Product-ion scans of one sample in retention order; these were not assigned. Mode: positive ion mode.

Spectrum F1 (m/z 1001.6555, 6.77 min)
184.0728 (int. 0.967)
185.0724 (int. 0.052)
339.2888 (int. 0.039)
340.2877 (int. 0.031)
480.3065 (int. 0.087)
481.3016 (int. 0.032)
496.3369 (int. 0.048)
522.3538 (int. 1.000)
523.3569 (int. 0.302)
524.3610 (int. 0.061)
544.3393 (int. 0.030)

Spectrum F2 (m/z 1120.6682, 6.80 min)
104.1087 (int. 0.139)
184.0727 (int. 0.212)
496.3453 (int. 0.047)
497.3432 (int. 0.083)
504.3488 (int. 0.061)
519.3130 (int. 0.035)
520.3475 (int. 0.065)
522.2487 (int. 0.062)
522.3552 (int. 1.000)
523.1229 (int. 0.036)
523.3571 (int. 0.631)
524.3621 (int. 0.130)
544.3432 (int. 0.130)
545.3275 (int. 0.046)

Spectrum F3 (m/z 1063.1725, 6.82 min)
86.0944 (int. 0.056)
104.1051 (int. 0.220)
184.0718 (int. 0.085)
522.2413 (int. 0.039)
522.3594 (int. 0.554)
523.3569 (int. 0.147)
536.3776 (int. 0.056)
544.3397 (int. 1.000)
544.4070 (int. 0.039)
545.3443 (int. 0.121)
546.3581 (int. 0.244)
566.3484 (int. 0.039)
625.4314 (int. 0.042)
1043.6881 (int. 0.048)

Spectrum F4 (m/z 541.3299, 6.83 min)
86.0965 (int. 0.035)
104.1064 (int. 0.953)
146.9802 (int. 0.073)
184.0735 (int. 0.104)
240.0991 (int. 0.069)
339.2882 (int. 0.135)
475.2191 (int. 0.049)
485.2631 (int. 1.000)
486.2628 (int. 0.093)
504.2759 (int. 0.042)
504.3462 (int. 0.189)
505.3487 (int. 0.054)
541.3373 (int. 0.034)

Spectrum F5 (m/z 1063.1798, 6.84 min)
104.1069 (int. 0.373)
184.0752 (int. 0.075)
481.3081 (int. 0.042)
522.3535 (int. 0.441)
523.3605 (int. 0.164)
544.1968 (int. 0.042)
544.3357 (int. 1.000)
545.3443 (int. 0.241)
546.3541 (int. 0.258)
705.3219 (int. 0.047)
736.7831 (int. 0.049)
1043.5647 (int. 0.044)
1063.1930 (int. 0.141)

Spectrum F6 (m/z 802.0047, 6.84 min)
86.0942 (int. 0.051)
104.1063 (int. 1.000)
105.1068 (int. 0.109)
184.0713 (int. 0.036)
522.3479 (int. 0.076)
523.3516 (int. 0.049)
524.3665 (int. 0.034)
541.8422 (int. 0.031)
544.3314 (int. 0.160)
545.3127 (int. 0.033)
545.3582 (int. 0.094)
802.0048 (int. 0.083)

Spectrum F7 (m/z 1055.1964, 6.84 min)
104.1070 (int. 0.173)
184.0720 (int. 0.043)
245.1231 (int. 0.035)
466.3103 (int. 0.036)
504.3369 (int. 0.037)
522.3548 (int. 1.000)
523.3613 (int. 0.540)
524.3563 (int. 0.098)
544.3326 (int. 0.331)
545.3406 (int. 0.089)
1043.6202 (int. 0.058)
1043.7156 (int. 0.391)
1044.7145 (int. 0.243)
1045.6982 (int. 0.073)

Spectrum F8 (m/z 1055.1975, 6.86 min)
104.1060 (int. 0.181)
496.3329 (int. 0.055)
522.3534 (int. 1.000)
523.3542 (int. 0.208)
544.2793 (int. 0.041)
544.3326 (int. 0.239)
545.3410 (int. 0.130)
625.4620 (int. 0.059)
1043.7092 (int. 0.333)
1044.7058 (int. 0.364)
1045.6892 (int. 0.132)
1045.7595 (int. 0.048)
1046.7158 (int. 0.054)
1047.7903 (int. 0.050)

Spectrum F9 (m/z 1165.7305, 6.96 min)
104.1068 (int. 0.057)
184.0676 (int. 0.036)
518.3137 (int. 0.049)
520.3385 (int. 0.121)
521.3508 (int. 0.059)
522.2690 (int. 0.090)
522.3526 (int. 1.000)
523.3580 (int. 0.317)
524.3563 (int. 0.093)
666.3687 (int. 0.039)
682.3388 (int. 0.048)
860.5939 (int. 0.032)

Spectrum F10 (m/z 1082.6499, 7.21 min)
341.3028 (int. 0.232)
342.3064 (int. 0.073)
464.3133 (int. 0.241)
465.3230 (int. 0.033)
482.3232 (int. 1.000)
483.3282 (int. 0.264)
484.3333 (int. 0.043)

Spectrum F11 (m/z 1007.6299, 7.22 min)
184.0774 (int. 0.136)
198.0506 (int. 0.050)
341.3052 (int. 0.513)
342.3097 (int. 0.106)
464.3139 (int. 0.092)
482.3254 (int. 1.000)
483.2865 (int. 0.043)
483.3264 (int. 0.232)
484.3314 (int. 0.051)
522.3535 (int. 0.151)
523.3565 (int. 0.066)
524.3674 (int. 0.071)
526.2946 (int. 0.262)
674.2614 (int. 0.041)

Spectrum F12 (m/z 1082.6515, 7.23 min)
198.0465 (int. 0.031)
341.3044 (int. 0.308)
342.3087 (int. 0.056)
421.2708 (int. 0.053)
464.3126 (int. 0.181)
482.3219 (int. 1.000)
483.3245 (int. 0.282)
484.3249 (int. 0.038)

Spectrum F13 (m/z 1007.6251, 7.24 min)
184.0728 (int. 1.000)
185.0748 (int. 0.046)
341.3020 (int. 0.173)
342.3141 (int. 0.038)
464.3085 (int. 0.047)
482.3262 (int. 0.297)
483.3259 (int. 0.069)
524.3676 (int. 0.640)
525.3735 (int. 0.360)
526.2945 (int. 0.056)
526.3707 (int. 0.051)

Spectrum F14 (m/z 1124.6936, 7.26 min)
106.0491 (int. 0.033)
184.0718 (int. 0.778)
185.0734 (int. 0.061)
341.3018 (int. 0.053)
421.2733 (int. 0.047)
508.2981 (int. 0.070)
524.2808 (int. 0.037)
524.3713 (int. 1.000)
525.3735 (int. 0.232)
526.3080 (int. 0.136)
526.3710 (int. 0.079)
527.3208 (int. 0.031)
546.3506 (int. 0.052)

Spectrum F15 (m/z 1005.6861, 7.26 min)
104.1075 (int. 0.053)
106.0534 (int. 0.052)
184.0713 (int. 0.861)
341.3043 (int. 0.184)
482.3246 (int. 0.103)
482.3463 (int. 0.136)
522.3524 (int. 0.075)
524.2955 (int. 0.091)
524.3688 (int. 1.000)
525.3831 (int. 0.138)
526.3238 (int. 0.047)
546.3457 (int. 0.070)
640.3468 (int. 0.043)
665.1993 (int. 0.041)

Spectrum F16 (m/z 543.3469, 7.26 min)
104.1065 (int. 0.239)
146.9806 (int. 0.391)
184.0731 (int. 1.000)
185.0739 (int. 0.059)
240.0991 (int. 0.140)
341.3069 (int. 0.338)
459.2337 (int. 0.040)
477.2147 (int. 0.045)
487.0493 (int. 0.043)
487.2796 (int. 0.350)
488.2784 (int. 0.081)
524.3620 (int. 0.045)
526.3296 (int. 0.045)
534.2446 (int. 0.048)

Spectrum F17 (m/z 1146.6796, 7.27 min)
104.1063 (int. 0.059)
184.0510 (int. 0.056)
184.0723 (int. 0.117)
231.2387 (int. 0.053)
487.2783 (int. 0.077)
524.3567 (int. 0.117)
525.3594 (int. 0.063)
546.3495 (int. 1.000)
547.3510 (int. 0.280)
548.2953 (int. 0.115)
548.3585 (int. 0.108)
623.3195 (int. 0.063)
1091.7865 (int. 0.056)

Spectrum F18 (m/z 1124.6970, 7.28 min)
104.1073 (int. 0.109)
106.0522 (int. 0.046)
184.0750 (int. 0.717)
341.3035 (int. 0.149)
342.3100 (int. 0.035)
508.3085 (int. 0.113)
522.3694 (int. 0.057)
523.3521 (int. 0.041)
524.3705 (int. 1.000)
525.3753 (int. 0.375)
526.3170 (int. 0.325)
526.3828 (int. 0.098)
527.3204 (int. 0.104)
546.3481 (int. 0.048)

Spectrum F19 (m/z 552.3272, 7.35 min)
104.1054 (int. 0.221)
184.0732 (int. 1.000)
185.0766 (int. 0.114)
256.0206 (int. 0.079)
258.0085 (int. 0.045)
273.9970 (int. 0.060)
282.0129 (int. 0.088)
283.9960 (int. 0.052)
341.3031 (int. 0.049)
506.3608 (int. 0.186)
524.2632 (int. 0.101)
524.3718 (int. 0.145)
525.3845 (int. 0.051)
526.2700 (int. 0.054)

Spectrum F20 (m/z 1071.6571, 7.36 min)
104.1060 (int. 0.295)
184.0721 (int. 0.103)
487.2787 (int. 0.059)
524.3720 (int. 0.200)
525.3718 (int. 0.044)
544.3330 (int. 0.031)
546.2149 (int. 0.038)
546.3525 (int. 1.000)
547.3512 (int. 0.241)
548.3550 (int. 0.056)
1069.6296 (int. 0.040)
1069.7201 (int. 0.172)

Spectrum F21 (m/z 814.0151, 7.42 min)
104.1106 (int. 0.086)
125.0027 (int. 0.033)
184.0739 (int. 1.000)
185.0829 (int. 0.053)
186.0713 (int. 0.046)
524.3544 (int. 0.166)
525.3652 (int. 0.106)

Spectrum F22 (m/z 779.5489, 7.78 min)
124.9831 (int. 0.049)
184.0434 (int. 0.053)
184.0750 (int. 0.139)
401.2337 (int. 0.090)
401.2689 (int. 1.000)
402.2700 (int. 0.206)
551.0134 (int. 0.049)
629.7540 (int. 0.046)

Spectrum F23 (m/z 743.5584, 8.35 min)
135.1185 (int. 0.057)
184.0719 (int. 0.119)
185.0135 (int. 0.055)
191.1777 (int. 0.076)
247.2372 (int. 0.061)
265.2538 (int. 0.217)
266.2548 (int. 0.097)
339.2898 (int. 0.140)
413.2160 (int. 0.126)
414.2282 (int. 0.088)
415.2164 (int. 0.060)
417.2232 (int. 0.052)
599.5282 (int. 0.057)
743.5604 (int. 1.000)

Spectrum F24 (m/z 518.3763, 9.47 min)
97.0627 (int. 0.046)
147.1167 (int. 0.058)
194.0173 (int. 0.049)
249.0548 (int. 0.054)
249.0683 (int. 0.067)
261.1093 (int. 0.037)
305.1290 (int. 0.517)
306.1283 (int. 0.121)
361.1917 (int. 1.000)
362.1942 (int. 0.309)
417.1307 (int. 0.065)
417.2553 (int. 0.373)
418.2520 (int. 0.091)
419.2528 (int. 0.042)

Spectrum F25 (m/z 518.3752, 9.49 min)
137.0938 (int. 0.060)
249.0685 (int. 0.109)
250.0683 (int. 0.047)
305.1009 (int. 0.074)
305.1333 (int. 0.590)
361.1884 (int. 1.000)
362.1996 (int. 0.239)
363.2181 (int. 0.065)
417.2637 (int. 0.253)
418.2560 (int. 0.056)
473.3289 (int. 0.114)
474.3161 (int. 0.047)

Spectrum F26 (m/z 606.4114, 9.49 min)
106.0754 (int. 0.041)
119.0842 (int. 0.041)
121.0699 (int. 0.043)
164.0824 (int. 0.298)
165.0896 (int. 0.634)
166.0980 (int. 0.093)
205.1193 (int. 0.078)
248.9732 (int. 0.042)
430.3787 (int. 1.000)
431.3849 (int. 0.308)
432.3887 (int. 0.047)

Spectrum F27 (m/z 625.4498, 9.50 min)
137.0927 (int. 0.044)
141.0170 (int. 0.031)
165.0915 (int. 0.512)
166.0918 (int. 0.082)
413.9877 (int. 0.040)
415.9758 (int. 0.094)
431.3914 (int. 0.072)
455.9887 (int. 0.034)
477.9927 (int. 0.034)
540.0126 (int. 0.232)
541.0073 (int. 0.036)
558.0080 (int. 0.045)
622.0316 (int. 1.000)
623.0333 (int. 0.463)

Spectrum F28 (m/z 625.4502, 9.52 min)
165.0915 (int. 0.176)
204.9756 (int. 0.030)
393.9703 (int. 0.061)
413.9703 (int. 0.032)
431.3848 (int. 0.050)
475.9914 (int. 0.035)
477.9985 (int. 0.050)
540.0096 (int. 0.136)
558.0042 (int. 0.053)
622.0294 (int. 1.000)
622.8992 (int. 0.041)
623.0312 (int. 0.263)

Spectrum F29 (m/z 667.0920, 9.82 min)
109.0876 (int. 0.041)
119.0829 (int. 0.036)
204.9772 (int. 0.039)
225.1320 (int. 0.033)
262.2505 (int. 0.046)
455.9898 (int. 0.047)
477.9948 (int. 0.034)
540.0162 (int. 0.108)
621.8353 (int. 0.033)
621.9405 (int. 0.063)
622.0310 (int. 1.000)
623.0320 (int. 0.122)
624.0224 (int. 0.039)

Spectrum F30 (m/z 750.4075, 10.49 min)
86.0944 (int. 0.042)
693.3537 (int. 0.032)
709.3779 (int. 1.000)
710.3837 (int. 0.479)
711.3848 (int. 0.516)
712.3723 (int. 0.175)

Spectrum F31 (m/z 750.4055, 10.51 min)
709.2563 (int. 0.032)
709.3828 (int. 1.000)
710.3847 (int. 0.535)
711.3818 (int. 0.479)
712.3864 (int. 0.195)
713.3857 (int. 0.037)

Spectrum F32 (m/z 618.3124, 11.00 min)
289.1010 (int. 0.050)
289.9443 (int. 0.051)
315.0547 (int. 0.308)
317.0499 (int. 0.125)
333.0646 (int. 1.000)
334.0692 (int. 0.105)
335.0596 (int. 0.257)
455.9876 (int. 0.057)
477.9505 (int. 0.055)
521.2234 (int. 0.643)
522.2324 (int. 0.237)
523.2205 (int. 0.288)
524.2234 (int. 0.102)
539.9993 (int. 0.158)

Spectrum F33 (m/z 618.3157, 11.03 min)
315.0537 (int. 0.156)
317.0554 (int. 0.137)
333.0669 (int. 1.000)
334.0661 (int. 0.198)
335.0633 (int. 0.321)
393.9658 (int. 0.081)
455.9812 (int. 0.140)
475.9930 (int. 0.097)
477.9636 (int. 0.098)
521.2249 (int. 0.542)
522.2360 (int. 0.141)
523.2139 (int. 0.248)
540.0056 (int. 0.441)
558.0127 (int. 0.133)

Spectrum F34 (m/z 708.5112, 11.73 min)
439.2088 (int. 0.081)
495.2656 (int. 0.795)
496.2718 (int. 0.332)
497.2727 (int. 0.041)
551.3303 (int. 1.000)
552.3311 (int. 0.397)
553.3359 (int. 0.104)
607.3962 (int. 0.846)
608.3417 (int. 0.050)
608.3937 (int. 0.418)
609.4006 (int. 0.099)
663.4570 (int. 0.554)
664.4624 (int. 0.281)
665.4746 (int. 0.076)

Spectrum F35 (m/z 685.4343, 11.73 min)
685.3336 (int. 0.079)
685.4352 (int. 1.000)

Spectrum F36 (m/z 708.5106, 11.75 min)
439.2020 (int. 0.105)
495.2645 (int. 0.729)
496.2658 (int. 0.208)
497.2703 (int. 0.047)
551.3278 (int. 1.000)
552.3307 (int. 0.338)
553.3328 (int. 0.079)
607.3890 (int. 0.883)
608.3922 (int. 0.402)
609.3973 (int. 0.090)
663.4508 (int. 0.504)
664.4537 (int. 0.262)
665.4650 (int. 0.063)

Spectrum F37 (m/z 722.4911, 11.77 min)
495.2560 (int. 0.106)
496.2529 (int. 0.063)
551.3270 (int. 0.386)
552.3220 (int. 0.114)
553.3415 (int. 0.087)
607.3254 (int. 0.049)
607.3942 (int. 0.263)
608.3860 (int. 0.053)
608.4307 (int. 0.050)
640.5148 (int. 0.051)
663.4373 (int. 0.110)
664.4556 (int. 0.094)
685.4388 (int. 1.000)
686.4373 (int. 0.088)

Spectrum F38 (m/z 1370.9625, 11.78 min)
663.4536 (int. 0.263)
664.4636 (int. 0.137)
665.4952 (int. 0.031)
708.5071 (int. 1.000)
709.3911 (int. 0.040)
709.5107 (int. 0.549)
710.5158 (int. 0.122)

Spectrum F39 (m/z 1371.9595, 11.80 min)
663.3497 (int. 0.037)
663.4550 (int. 0.245)
664.3812 (int. 0.040)
664.4642 (int. 0.121)
708.4334 (int. 0.091)
708.5135 (int. 1.000)
709.4191 (int. 0.047)
709.5149 (int. 0.490)
709.6021 (int. 0.040)
710.5356 (int. 0.098)

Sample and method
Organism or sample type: Mus musculus
Instrument: maXis
Material: liver
Treatment: antibiotics and bile acid gavage
Dataset: Antibiotic Mice Liver data
MassIVE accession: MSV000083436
